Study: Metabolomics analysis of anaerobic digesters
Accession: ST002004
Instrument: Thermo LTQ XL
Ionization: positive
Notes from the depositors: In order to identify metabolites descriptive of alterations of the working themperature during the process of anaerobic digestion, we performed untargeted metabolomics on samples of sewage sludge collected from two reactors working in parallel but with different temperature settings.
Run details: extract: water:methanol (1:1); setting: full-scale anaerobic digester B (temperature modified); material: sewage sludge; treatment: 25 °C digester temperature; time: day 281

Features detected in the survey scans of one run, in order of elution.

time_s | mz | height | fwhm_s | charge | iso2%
6 | 118.086 | 9.6e3 | 11 | - | -
7 | 88.075 | 3.4e5 | 6 | - | -
7 | 286.108 | 1.6e4 | 23 | - | -
7 | 123.092 | 1.3e4 | 12 | - | -
9 | 59.060 | 3.5e5 | 6 | - | -
13 | 64.015 | 4.0e5 | 3 | - | -
13 | 60.044 | 3.7e5 | 4 | - | -
15 | 60.044 | 3.5e5 | 7 | - | -
17 | 88.075 | 3.6e5 | 6 | - | -
17 | 287.116 | 8.5e4 | 35 | - | -
17 | 325.073 | 1.3e4 | 6 | - | -
17 | 105.042 | 1.2e4 | 15 | - | -
18 | 326.068 | 9.4e3 | 8 | - | -
19 | 64.015 | 3.5e5 | 8 | 1 | -
20 | 88.075 | 3.4e5 | 8 | - | -
21 | 60.044 | 3.9e5 | 9 | - | -
23 | 118.086 | 1.1e4 | 5 | - | -
24 | 260.933 | 9.1e4 | 15 | - | -
24 | 336.310 | 1.6e4 | 7 | - | -
24 | 269.106 | 9.2e3 | 4 | - | -
24 | 344.225 | 3.5e5 | 5 | 1 | 2
24 | 268.103 | 1.9e5 | 13 | 1 | 5
24 | 358.240 | 8.4e4 | 7 | 1 | -
24 | 365.154 | 1.0e4 | 9 | - | -
25 | 316.193 | 5.4e4 | 6 | 1 | -
25 | 380.336 | 1.2e4 | 11 | - | -
25 | 262.929 | 9.6e3 | 16 | - | -
26 | 88.075 | 2.8e5 | 9 | 1 | -
26 | 351.138 | 1.4e4 | 10 | - | -
27 | 424.363 | 1.9e4 | 8 | 1 | -
27 | 114.091 | 1.2e4 | 13 | - | -
27 | 576.464 | 1.0e4 | 8 | - | -
27 | 105.042 | 8.6e3 | 13 | - | -
28 | 81.044 | 9.1e3 | 10 | - | -
29 | 59.060 | 2.8e5 | 9 | - | -
29 | 620.490 | 2.0e4 | 6 | 1 | -
29 | 180.976 | 1.0e4 | 11 | - | -
30 | 277.960 | 3.3e4 | 14 | - | -
30 | 468.388 | 2.0e4 | 7 | - | -
31 | 88.075 | 2.6e5 | 7 | - | -
33 | 427.377 | 4.7e4 | 5 | - | -
33 | 512.414 | 1.7e4 | 7 | - | -
33 | 429.372 | 1.5e4 | 6 | - | -
33 | 536.436 | 1.0e4 | 8 | - | -
34 | 294.206 | 1.8e4 | 5 | - | -
34 | 279.158 | 1.6e4 | 7 | - | -
34 | 391.284 | 1.4e4 | 12 | 1 | -
34 | 310.240 | 9.1e3 | 9 | - | -
34 | 296.225 | 8.9e3 | 7 | - | -
35 | 270.279 | 9.6e4 | 4 | 1 | -
35 | 375.347 | 1.2e4 | 6 | - | -
36 | 333.299 | 1.7e5 | 6 | 1 | -
36 | 264.159 | 8.1e4 | 6 | 1 | -
36 | 242.143 | 4.8e4 | 7 | - | -
36 | 372.274 | 4.1e4 | 6 | - | -
36 | 267.172 | 1.6e4 | 9 | - | -
36 | 568.426 | 1.5e4 | 5 | - | -
36 | 262.073 | 1.2e4 | 4 | - | -
36 | 556.441 | 1.2e4 | 6 | - | -
36 | 399.250 | 9.8e3 | 7 | - | -
36 | 273.185 | 9.6e3 | 5 | - | -
36 | 277.127 | 9.3e3 | 8 | - | -
37 | 319.284 | 1.2e5 | 6 | 1 | -
37 | 391.341 | 4.4e4 | 7 | 1 | -
37 | 242.143 | 4.2e4 | 6 | - | -
37 | 361.331 | 2.8e4 | 6 | - | -
37 | 378.357 | 2.6e4 | 5 | - | -
37 | 263.081 | 1.6e4 | 4 | - | -
37 | 405.357 | 1.6e4 | 5 | - | -
37 | 289.273 | 1.5e4 | 5 | - | -
37 | 306.299 | 1.3e4 | 5 | - | -
37 | 275.257 | 1.2e4 | 6 | - | -
37 | 371.255 | 1.2e4 | 6 | - | -
37 | 275.184 | 1.2e4 | 5 | - | -
37 | 393.286 | 1.1e4 | 4 | - | -
37 | 341.266 | 8.9e3 | 6 | - | -
37 | 338.341 | 8.5e3 | 4 | - | -
37 | 281.211 | 7.9e3 | 5 | - | -
37 | 350.326 | 1.4e5 | 6 | 1 | -
37 | 336.310 | 1.2e5 | 5 | 1 | -
37 | 408.368 | 5.4e4 | 7 | 1 | -
37 | 466.409 | 5.1e4 | 6 | 1 | -
37 | 377.326 | 5.0e4 | 5 | 1 | -
37 | 394.352 | 4.8e4 | 7 | 1 | -
37 | 364.342 | 4.7e4 | 5 | 1 | -
37 | 308.170 | 3.6e4 | 4 | - | -
37 | 347.315 | 3.2e4 | 6 | 1 | -
37 | 291.143 | 2.9e4 | 4 | - | -
37 | 422.383 | 2.8e4 | 4 | - | -
37 | 151.096 | 2.7e4 | 11 | - | -
37 | 480.425 | 2.0e4 | 4 | - | -
37 | 540.534 | 1.6e4 | 4 | - | -
37 | 111.066 | 1.5e4 | 30 | - | -
37 | 512.502 | 1.3e4 | 5 | - | -
37 | 526.519 | 1.3e4 | 4 | - | -
37 | 538.517 | 9.3e3 | 5 | - | -
38 | 415.211 | 1.6e5 | 5 | 1 | -
38 | 473.264 | 2.5e4 | 3 | - | -
38 | 453.166 | 1.4e4 | 5 | - | -
38 | 291.252 | 1.0e4 | 7 | - | -
38 | 227.127 | 8.2e3 | 15 | - | -
39 | 432.237 | 2.0e5 | 5 | 1 | -
39 | 357.311 | 7.6e4 | 5 | 1 | -
39 | 524.451 | 2.5e4 | 7 | - | -
39 | 105.069 | 1.4e4 | 5 | - | -
39 | 308.279 | 1.3e4 | 5 | - | -
39 | 228.232 | 1.2e4 | 5 | - | -
39 | 281.101 | 1.2e4 | 5 | - | -
39 | 249.206 | 1.2e4 | 5 | - | -
39 | 209.153 | 1.0e4 | 12 | - | -
39 | 318.250 | 9.9e3 | 10 | - | -
40 | 64.015 | 2.5e5 | 5 | 1 | -
40 | 425.135 | 7.7e4 | 5 | 1 | 7
40 | 445.232 | 4.9e4 | 6 | 1 | -
40 | 474.248 | 2.3e4 | 6 | - | -
40 | 570.544 | 2.2e4 | 5 | 1 | -
40 | 584.559 | 1.7e4 | 5 | - | -
40 | 216.159 | 1.5e4 | 5 | - | -
40 | 369.169 | 1.2e4 | 5 | - | -
40 | 315.231 | 1.1e4 | 14 | - | -
40 | 267.122 | 1.0e4 | 4 | - | -
40 | 235.154 | 1.0e4 | 7 | - | -
40 | 305.269 | 9.9e3 | 10 | - | -
40 | 538.466 | 9.4e3 | 5 | - | -
40 | 314.093 | 9.3e3 | 5 | - | -
40 | 233.153 | 8.1e3 | 11 | - | -
41 | 380.337 | 5.2e4 | 5 | 1 | -
41 | 363.310 | 3.1e4 | 5 | - | -
41 | 319.263 | 2.0e4 | 6 | - | -
41 | 556.530 | 1.9e4 | 4 | - | -
41 | 152.959 | 1.5e4 | 11 | - | -
41 | 268.227 | 1.3e4 | 6 | - | -
41 | 582.492 | 1.2e4 | 6 | - | -
41 | 218.154 | 9.9e3 | 5 | - | -
41 | 324.289 | 9.4e3 | 5 | - | -
41 | 301.252 | 8.8e3 | 14 | - | -
42 | 258.242 | 3.9e5 | 5 | 1 | -
42 | 88.075 | 2.6e5 | 5 | - | -
42 | 228.195 | 8.5e4 | 5 | 1 | -
42 | 298.273 | 6.5e4 | 5 | - | -
42 | 317.247 | 3.4e4 | 10 | - | -
42 | 452.394 | 3.0e4 | 12 | - | -
42 | 214.180 | 2.0e4 | 5 | - | -
42 | 488.336 | 1.5e4 | 6 | - | -
42 | 397.295 | 1.2e4 | 15 | - | -
42 | 286.273 | 1.1e4 | 10 | - | -
42 | 352.305 | 1.1e4 | 5 | - | -
42 | 335.279 | 9.7e3 | 5 | - | -
43 | 237.102 | 2.9e4 | 4 | - | -
43 | 510.435 | 2.7e4 | 7 | 1 | -
43 | 221.174 | 2.1e4 | 5 | - | -
43 | 279.216 | 1.4e4 | 5 | - | -
43 | 217.158 | 1.1e4 | 7 | - | -
44 | 207.159 | 1.9e5 | 4 | 1 | -
44 | 243.170 | 7.8e4 | 4 | 1 | -
44 | 244.227 | 5.4e4 | 7 | - | -
44 | 438.378 | 4.6e4 | 6 | 1 | -
44 | 224.185 | 3.4e4 | 5 | - | -
44 | 287.057 | 2.1e4 | 5 | - | -
44 | 245.114 | 1.1e4 | 5 | - | -
44 | 124.087 | 9.1e3 | 17 | - | -
45 | 64.015 | 2.9e5 | 9 | - | -
45 | 424.362 | 1.0e5 | 5 | 1 | -
45 | 231.159 | 2.0e4 | 7 | - | -
45 | 142.016 | 1.9e4 | 7 | - | -
45 | 568.477 | 1.8e4 | 9 | - | -
45 | 249.169 | 1.3e4 | 5 | - | -
45 | 295.120 | 1.3e4 | 4 | - | -
45 | 118.086 | 1.2e4 | 12 | - | -
45 | 208.154 | 1.2e4 | 4 | - | -
45 | 202.043 | 1.1e4 | 4 | - | -
45 | 344.316 | 9.7e3 | 4 | - | -
45 | 453.397 | 8.4e3 | 10 | - | -
45 | 288.117 | 8.1e3 | 12 | - | -
46 | 286.237 | 8.0e4 | 5 | 1 | -
46 | 490.352 | 5.0e4 | 6 | - | -
46 | 212.164 | 3.5e4 | 5 | - | -
46 | 396.331 | 2.4e4 | 5 | - | -
46 | 324.238 | 2.3e4 | 6 | - | -
46 | 536.284 | 1.7e4 | 4 | - | -
46 | 312.253 | 1.6e4 | 6 | - | -
46 | 372.347 | 1.2e4 | 13 | - | -
46 | 540.409 | 8.9e3 | 6 | - | -
46 | 80.993 | 8.8e3 | 11 | - | -
47 | 288.253 | 3.1e5 | 3 | 1 | -
47 | 88.075 | 3.0e5 | 5 | - | -
47 | 502.373 | 8.4e4 | 4 | 1 | -
47 | 250.112 | 4.6e4 | 4 | - | -
47 | 382.279 | 3.0e4 | 5 | - | -
47 | 159.043 | 2.7e4 | 6 | - | -
47 | 83.060 | 2.1e4 | 24 | - | -
47 | 498.363 | 1.9e4 | 7 | - | -
47 | 554.461 | 1.7e4 | 5 | - | -
47 | 598.450 | 1.7e4 | 8 | - | -
47 | 162.946 | 1.0e4 | 5 | - | -
47 | 556.405 | 1.0e4 | 5 | - | -
47 | 286.106 | 1.0e4 | 33 | - | -
47 | 227.164 | 9.5e3 | 4 | - | -
47 | 230.211 | 9.3e3 | 5 | - | -
48 | 251.185 | 3.4e5 | 4 | - | -
48 | 271.165 | 2.5e5 | 4 | - | -
48 | 144.982 | 9.1e4 | 5 | - | -
48 | 482.404 | 8.5e4 | 4 | 1 | -
48 | 316.284 | 5.0e4 | 6 | - | -
48 | 146.980 | 4.5e4 | 5 | - | -
48 | 496.420 | 4.1e4 | 5 | - | -
48 | 172.133 | 2.0e4 | 4 | - | -
48 | 440.321 | 1.5e4 | 5 | - | -
48 | 115.075 | 1.4e4 | 7 | - | -
48 | 612.504 | 1.3e4 | 4 | - | -
48 | 333.242 | 1.2e4 | 9 | - | -
48 | 321.278 | 1.1e4 | 4 | - | -
48 | 302.211 | 1.0e4 | 4 | - | -
48 | 143.106 | 1.0e4 | 3 | - | -
48 | 59.060 | 3.9e5 | 4 | - | -
48 | 269.211 | 2.2e5 | 3 | - | -
48 | 297.242 | 2.0e5 | 4 | - | -
48 | 295.226 | 1.7e5 | 4 | - | -
48 | 193.143 | 1.4e5 | 4 | - | -
48 | 309.227 | 1.2e5 | 4 | - | -
48 | 512.414 | 1.1e5 | 3 | - | -
48 | 384.295 | 8.4e4 | 3 | - | -
48 | 442.337 | 8.3e4 | 3 | - | -
48 | 293.211 | 8.2e4 | 4 | - | -
48 | 468.388 | 7.6e4 | 4 | - | -
48 | 526.430 | 7.0e4 | 4 | - | -
48 | 558.419 | 6.7e4 | 3 | - | -
48 | 546.399 | 6.1e4 | 4 | - | -
48 | 590.424 | 5.5e4 | 4 | - | -
48 | 367.269 | 5.4e4 | 3 | - | -
48 | 313.237 | 4.2e4 | 5 | - | -
48 | 279.231 | 4.1e4 | 3 | - | -
48 | 584.471 | 3.4e4 | 4 | - | -
48 | 295.190 | 3.2e4 | 4 | - | -
48 | 268.098 | 2.1e4 | 6 | - | -
48 | 198.148 | 2.1e4 | 3 | - | -
48 | 331.209 | 2.0e4 | 4 | - | -
48 | 335.257 | 1.8e4 | 4 | - | -
48 | 614.447 | 1.4e4 | 6 | - | -
48 | 302.232 | 1.3e4 | 6 | - | -
49 | 215.175 | 1.3e5 | 3 | - | -
49 | 570.456 | 6.3e4 | 3 | - | -
49 | 324.069 | 5.6e4 | 9 | 1 | -
49 | 284.221 | 5.1e4 | 4 | - | -
49 | 114.091 | 4.6e4 | 6 | - | -
49 | 732.547 | 3.7e4 | 4 | - | -
49 | 223.154 | 2.5e4 | 4 | - | -
49 | 289.161 | 2.4e4 | 4 | - | -
49 | 458.332 | 2.2e4 | 4 | - | -
49 | 308.095 | 1.7e4 | 7 | - | -
49 | 380.279 | 1.3e4 | 4 | - | -
49 | 391.284 | 1.3e4 | 7 | - | -
49 | 194.687 | 1.2e4 | 5 | - | -
49 | 66.149 | 1.0e4 | 7 | - | -
49 | 105.042 | 1.0e4 | 20 | - | -
49 | 526.393 | 9.3e3 | 4 | - | -
49 | 226.180 | 8.9e3 | 5 | - | -
50 | 256.263 | 4.3e4 | 3 | - | -
50 | 319.227 | 2.3e4 | 4 | - | -
50 | 114.091 | 2.2e4 | 9 | - | -
50 | 118.086 | 2.2e4 | 14 | - | -
50 | 558.436 | 1.4e4 | 4 | - | -
50 | 488.341 | 1.4e4 | 5 | - | -
50 | 81.044 | 1.1e4 | 12 | - | -
51 | 326.378 | 1.5e5 | 4 | 1 | -
51 | 330.311 | 3.1e4 | 3 | - | -
51 | 140.001 | 1.5e4 | 6 | - | -
51 | 267.180 | 1.1e4 | 5 | - | -
52 | 290.268 | 3.1e5 | 5 | 1 | -
52 | 406.202 | 2.3e5 | 5 | 1 | -
52 | 332.330 | 3.3e4 | 5 | - | -
52 | 270.315 | 2.4e4 | 5 | - | -
52 | 356.388 | 1.6e4 | 4 | - | -
52 | 209.138 | 1.5e4 | 4 | - | -
52 | 166.106 | 1.2e4 | 13 | - | -
52 | 199.180 | 1.1e4 | 5 | - | -
53 | 304.299 | 1.9e5 | 6 | 1 | -
53 | 101.070 | 5.5e4 | 9 | - | -
53 | 124.086 | 1.8e4 | 19 | - | -
53 | 316.211 | 1.5e4 | 6 | - | -
53 | 127.050 | 8.1e3 | 5 | - | -
54 | 60.044 | 3.9e5 | 6 | - | -
54 | 242.284 | 2.1e5 | 6 | 1 | -
54 | 123.091 | 1.4e5 | 10 | - | -
54 | 358.367 | 2.6e4 | 9 | - | -
55 | 356.352 | 1.6e4 | 8 | - | -
55 | 165.112 | 1.4e4 | 17 | - | -
55 | 59.061 | 1.1e4 | 8 | - | -
56 | 330.336 | 2.3e4 | 13 | - | -
56 | 274.273 | 2.3e4 | 21 | - | -
56 | 59.059 | 9.0e3 | 8 | - | -
56 | 399.357 | 8.1e3 | 5 | - | -
57 | 227.175 | 3.6e4 | 8 | - | -
58 | 144.047 | 8.9e3 | 15 | - | -
59 | 105.090 | 9.3e3 | 35 | - | -
60 | 165.109 | 1.8e4 | 9 | - | -
60 | 230.046 | 1.2e4 | 10 | - | -
61 | 285.046 | 6.7e4 | 84 | - | -
61 | 287.116 | 2.5e4 | 5 | - | -
61 | 302.305 | 2.0e4 | 14 | - | -
61 | 88.063 | 1.5e4 | 6 | - | -
61 | 124.087 | 1.1e4 | 7 | - | -
64 | 122.096 | 1.3e4 | 17 | - | -
66 | 127.050 | 1.3e4 | 20 | - | -
66 | 165.112 | 9.9e3 | 10 | - | -
66 | 90.060 | 8.0e3 | 31 | - | -
67 | 338.050 | 7.4e4 | 85 | - | -
67 | 482.406 | 1.3e4 | 9 | - | -
67 | 287.030 | 8.9e3 | 6 | - | -
67 | 143.063 | 8.4e3 | 13 | - | -
67 | 287.116 | 1.8e4 | 8 | - | -
67 | 424.363 | 1.3e4 | 48 | - | -
67 | 194.069 | 9.0e3 | 62 | - | -
67 | 316.211 | 8.2e3 | 10 | - | -
68 | 88.063 | 1.5e4 | 8 | - | -
69 | 74.096 | 6.9e4 | 46 | - | -
71 | 719.057 | 3.9e4 | 85 | - | -
71 | 243.097 | 1.4e4 | 17 | - | -
72 | 713.066 | 2.1e5 | 85 | 1 | -
72 | 60.044 | 1.7e5 | 18 | - | -
72 | 179.040 | 1.3e5 | 60 | - | -
72 | 709.072 | 9.1e4 | 85 | - | -
72 | 716.060 | 1.0e4 | 55 | - | -
72 | 141.066 | 8.4e3 | 43 | - | -
73 | 59.060 | 3.9e5 | 4 | - | -
74 | 83.060 | 6.6e4 | 35 | - | -
76 | 195.122 | 2.6e5 | 23 | - | -
76 | 287.043 | 3.7e4 | 83 | - | -
77 | 215.175 | 1.0e4 | 23 | - | -
77 | 660.048 | 8.2e3 | 14 | - | -
78 | 711.069 | 1.8e5 | 85 | - | -
78 | 151.096 | 8.3e4 | 25 | 1 | -
78 | 168.122 | 3.1e4 | 25 | - | -
78 | 217.104 | 2.5e4 | 31 | - | -
78 | 101.071 | 2.1e4 | 13 | - | -
78 | 230.046 | 1.7e4 | 9 | - | -
78 | 122.096 | 1.0e4 | 8 | - | -
78 | 297.242 | 8.9e3 | 10 | - | -
78 | 269.211 | 8.0e3 | 34 | - | -
78 | 715.063 | 1.6e5 | 85 | - | -
78 | 340.047 | 6.3e4 | 84 | - | -
78 | 283.049 | 3.7e4 | 58 | - | -
78 | 438.378 | 1.6e4 | 22 | - | -
79 | 177.043 | 1.6e5 | 39 | - | -
79 | 165.113 | 1.1e4 | 10 | - | -
79 | 415.324 | 9.8e3 | 15 | - | -
80 | 88.063 | 1.4e4 | 11 | - | -
81 | 60.044 | 2.0e5 | 10 | - | -
82 | 394.352 | 1.2e4 | 41 | - | -
83 | 287.116 | 1.6e4 | 17 | - | -
84 | 289.040 | 1.3e4 | 42 | - | -
84 | 165.113 | 9.5e3 | 29 | - | -
85 | 212.149 | 4.0e4 | 36 | - | -
85 | 196.125 | 1.7e4 | 25 | - | -
85 | 113.034 | 1.1e4 | 15 | - | -
85 | 408.368 | 8.1e3 | 52 | - | -
86 | 458.346 | 4.0e4 | 105 | - | -
86 | 707.075 | 2.5e4 | 83 | - | -
86 | 159.043 | 1.8e4 | 54 | - | -
86 | 114.091 | 1.3e4 | 26 | - | -
87 | 336.053 | 3.6e4 | 85 | - | -
87 | 306.263 | 2.0e4 | 66 | - | -
87 | 89.059 | 1.7e4 | 20 | - | -
87 | 133.085 | 1.3e4 | 25 | - | -
87 | 397.294 | 8.6e3 | 51 | - | -
87 | 59.060 | 3.5e5 | 7 | - | -
87 | 142.016 | 1.5e4 | 34 | - | -
88 | 721.055 | 1.3e4 | 45 | - | -
89 | 60.044 | 2.4e5 | 7 | - | -
89 | 175.096 | 5.0e4 | 28 | - | -
89 | 234.040 | 9.6e3 | 15 | - | -
90 | 502.372 | 3.9e4 | 99 | - | -
90 | 482.403 | 2.1e4 | 28 | - | -
90 | 459.350 | 1.6e4 | 40 | - | -
90 | 105.042 | 7.9e3 | 31 | - | -
91 | 210.133 | 3.3e4 | 26 | - | -
91 | 232.043 | 1.9e4 | 48 | - | -
91 | 101.071 | 1.6e4 | 16 | - | -
92 | 342.044 | 2.4e4 | 83 | - | -
92 | 81.044 | 8.9e3 | 9 | - | -
93 | 285.032 | 1.1e4 | 15 | - | -
93 | 82.052 | 1.0e4 | 20 | - | -
94 | 60.044 | 2.7e5 | 15 | - | -
94 | 503.376 | 1.8e4 | 26 | - | -
94 | 326.377 | 1.7e4 | 30 | - | -
94 | 114.091 | 1.6e4 | 34 | - | -
95 | 59.060 | 3.5e5 | 10 | - | -
95 | 245.076 | 1.7e4 | 19 | - | -
95 | 287.115 | 1.4e4 | 7 | - | -
96 | 144.981 | 4.4e4 | 49 | - | -
96 | 181.037 | 3.5e4 | 40 | - | -
96 | 733.996 | 1.3e4 | 28 | - | -
97 | 79.989 | 3.0e5 | 10 | - | -
98 | 394.353 | 8.3e3 | 8 | - | -
100 | 287.116 | 1.8e4 | 20 | - | -
104 | 60.044 | 2.9e5 | 6 | - | -
107 | 266.124 | 1.9e4 | 25 | - | -
107 | 112.895 | 8.2e3 | 26 | - | -
109 | 59.060 | 3.4e5 | 6 | 1 | -
109 | 60.044 | 2.9e5 | 6 | - | -
